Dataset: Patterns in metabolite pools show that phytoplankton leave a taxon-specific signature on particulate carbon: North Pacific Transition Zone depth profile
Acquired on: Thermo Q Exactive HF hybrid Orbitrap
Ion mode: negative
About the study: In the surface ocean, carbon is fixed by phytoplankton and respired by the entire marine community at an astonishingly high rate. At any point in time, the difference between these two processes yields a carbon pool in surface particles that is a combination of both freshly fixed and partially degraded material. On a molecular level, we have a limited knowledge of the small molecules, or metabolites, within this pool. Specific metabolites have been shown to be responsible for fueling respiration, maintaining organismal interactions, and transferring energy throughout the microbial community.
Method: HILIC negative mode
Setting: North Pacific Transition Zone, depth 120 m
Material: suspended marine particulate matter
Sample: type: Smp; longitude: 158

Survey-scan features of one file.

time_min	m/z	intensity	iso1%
18.47	122.035	2.6e5	-
18.47	129.055	1.6e5	-
18.47	101.035	1.5e5	-
18.47	114.019	1.4e5	-
18.47	111.019	1.3e5	-
18.47	138.066	1.2e5	-
18.47	177.078	1.2e5	-
18.48	116.934	4.3e5	-
18.48	105.045	2.3e5	-
18.52	61.009	2.5e5	-
18.55	116.906	1.2e5	-
18.56	162.067	1.6e5	-
18.56	175.062	1.6e5	-
18.56	186.078	1.5e5	-
18.56	133.051	1.5e5	-
18.56	189.078	8.7e4	-
18.58	121.051	2.4e5	-
18.58	114.019	1.2e5	-
18.58	252.921	1.0e5	-
18.59	348.870	2.6e5	-
18.61	213.074	6.9e4	-
18.62	93.008	1.6e5	-
18.64	125.899	4.8e5	-
18.65	150.067	2.3e5	-
18.68	227.547	2.1e5	-
18.68	135.982	1.1e5	-
18.70	60.974	1.5e5	-
18.70	149.046	1.1e5	-
18.71	252.921	1.2e5	-
18.73	117.018	1.6e5	-
18.74	98.024	2.4e5	-
18.76	61.009	2.3e5	-
18.76	227.544	1.9e5	-
18.77	111.019	1.2e5	-
18.77	118.903	1.2e5	-
18.82	61.998	1.9e5	-
18.83	74.024	1.4e5	-
18.83	103.988	1.2e5	-
18.85	175.062	2.1e5	-
18.85	227.547	2.1e5	-
18.85	125.035	1.6e5	-
18.85	171.138	1.0e5	-
18.86	150.950	1.4e5	-
18.86	138.019	9.4e4	-
18.88	112.998	8.7e4	-
18.89	226.054	1.3e5	-
18.91	104.985	1.6e5	-
18.91	156.000	9.3e4	-
18.92	157.051	2.4e5	-
18.92	171.067	1.9e5	-
18.92	186.078	1.5e5	-
18.95	158.008	1.3e5	-
18.97	61.004	2.3e5	-
18.97	61.009	2.0e5	-
18.97	227.543	1.9e5	-
18.98	61.003	2.3e5	-
19.00	121.040	1.1e5	-
19.01	175.062	1.6e5	-
19.03	129.091	1.4e5	-
19.07	61.036	3.3e5	-
19.07	114.019	1.2e5	-
19.07	132.867	7.2e4	-
19.11	61.027	2.6e5	-
19.12	194.930	8.8e4	-
19.14	133.051	1.3e5	-
19.15	60.957	2.7e5	-
19.15	150.950	1.3e5	-
19.17	116.906	9.1e4	-
19.20	226.054	1.4e5	-
19.20	158.008	1.0e5	-
19.21	111.019	1.5e5	-
19.23	171.138	1.1e5	-
19.23	223.798	8.8e4	-
19.24	61.008	2.2e5	-
19.26	65.013	3.4e5	-
19.26	65.997	2.8e5	-
19.26	82.040	2.6e5	-
19.26	110.035	2.3e5	-
19.26	97.040	2.0e5	-
19.26	124.051	1.8e5	-
19.26	99.019	1.5e5	-
19.26	100.039	1.0e5	-
19.27	131.035	2.7e5	-
19.27	107.043	1.8e5	-
19.27	184.007	1.1e5	-
19.29	129.055	2.0e5	-
19.30	108.019	1.9e5	-
19.30	175.062	1.7e5	-
19.30	172.976	1.2e5	-
19.32	112.985	1.5e5	-
19.32	311.898	1.2e5	-
19.33	117.018	1.5e5	-
19.33	135.982	1.3e5	-
19.35	129.091	1.5e5	-
19.36	191.975	3.0e5	-
19.36	140.965	2.0e5	-
19.36	60.974	1.8e5	-
19.36	60.977	1.8e5	-
19.36	216.830	1.3e5	-
19.38	61.009	1.4e5	-
19.38	147.067	1.3e5	-
19.41	238.892	3.4e5	-
19.41	227.547	2.1e5	-
19.44	116.906	1.0e5	-
19.45	118.941	1.5e5	-
19.45	118.903	9.8e4	-
19.47	107.043	2.5e5	-
19.47	103.988	1.3e5	-
19.51	311.398	1.2e5	-
19.51	98.955	9.0e4	-
19.53	125.899	3.9e5	-
19.53	88.003	1.1e5	-
19.54	92.024	4.9e5	-
19.54	105.045	4.6e5	-
19.54	130.040	4.2e5	-
19.54	163.062	4.1e5	-
19.54	61.027	4.0e5	-
19.54	159.067	3.7e5	-
19.54	118.040	3.7e5	-
19.54	150.067	3.5e5	-
19.54	171.067	3.0e5	-
19.54	175.062	2.7e5	-
19.54	133.051	2.7e5	-
19.54	157.051	2.6e5	-
19.54	110.035	2.4e5	-
19.54	149.046	2.1e5	-
19.54	186.078	2.0e5	-
19.54	65.997	1.8e5	-
19.54	173.046	1.4e5	-
19.56	131.035	3.7e5	-
19.56	107.933	1.2e5	-
19.56	226.054	1.0e5	-
19.59	60.979	2.4e5	-
19.59	61.009	2.4e5	-
19.59	227.543	2.2e5	-
19.60	117.018	1.5e5	-
19.63	61.009	1.9e5	-
19.65	158.008	2.0e5	-
19.66	172.976	1.1e5	-
19.66	121.040	9.4e4	-
19.68	136.939	1.9e5	-
19.68	193.973	9.7e4	-
19.70	61.010	1.8e5	-
19.71	60.957	2.9e5	-
19.76	104.985	1.6e5	-
19.77	61.027	3.2e5	-
19.77	216.830	1.2e5	-
19.77	135.982	1.0e5	-
19.79	85.028	8.6e4	-
19.82	249.977	1.6e5	-
19.82	112.985	1.6e5	-
19.82	118.903	1.3e5	-
19.83	61.005	2.2e5	-
19.83	129.055	2.0e5	-
19.85	189.078	8.8e4	-
19.86	227.546	2.3e5	-
19.86	89.023	2.0e5	-
19.88	184.007	1.3e5	-
19.89	107.043	1.4e5	-
19.91	125.035	1.4e5	-
19.91	118.040	1.3e5	-
19.92	61.027	2.7e5	-
19.92	116.906	1.5e5	-
19.97	61.009	1.8e5	-
19.98	138.019	1.4e5	-
20.03	114.019	1.5e5	-
20.03	99.019	1.3e5	-
20.04	61.008	1.7e5	-
20.04	137.035	1.6e5	-
20.04	74.024	1.2e5	-
20.06	92.024	4.7e5	-
20.06	136.051	4.7e5	-
20.06	131.035	4.6e5	-
20.06	163.062	4.5e5	-
20.06	122.035	4.0e5	-
20.06	134.035	4.0e5	-
20.06	121.051	3.5e5	-
20.06	107.024	3.2e5	-
20.06	159.067	2.9e5	-
20.06	93.008	2.7e5	-
20.06	108.019	2.6e5	-
20.06	133.051	2.6e5	-
20.06	157.051	2.5e5	-
20.06	98.024	2.5e5	-
20.06	65.013	2.4e5	-
20.06	175.062	2.4e5	-
20.06	111.055	2.3e5	-
20.06	162.067	2.2e5	-
20.06	147.067	1.7e5	-
20.06	138.066	1.5e5	-
20.06	172.976	1.3e5	-
20.06	144.975	8.9e4	-
20.07	61.027	2.7e5	-
20.07	227.542	1.9e5	-
20.07	121.040	1.8e5	-
20.07	311.897	1.3e5	-
20.10	226.054	1.3e5	-
20.10	100.039	1.2e5	-
20.13	61.004	1.9e5	-
20.18	117.040	1.2e5	-
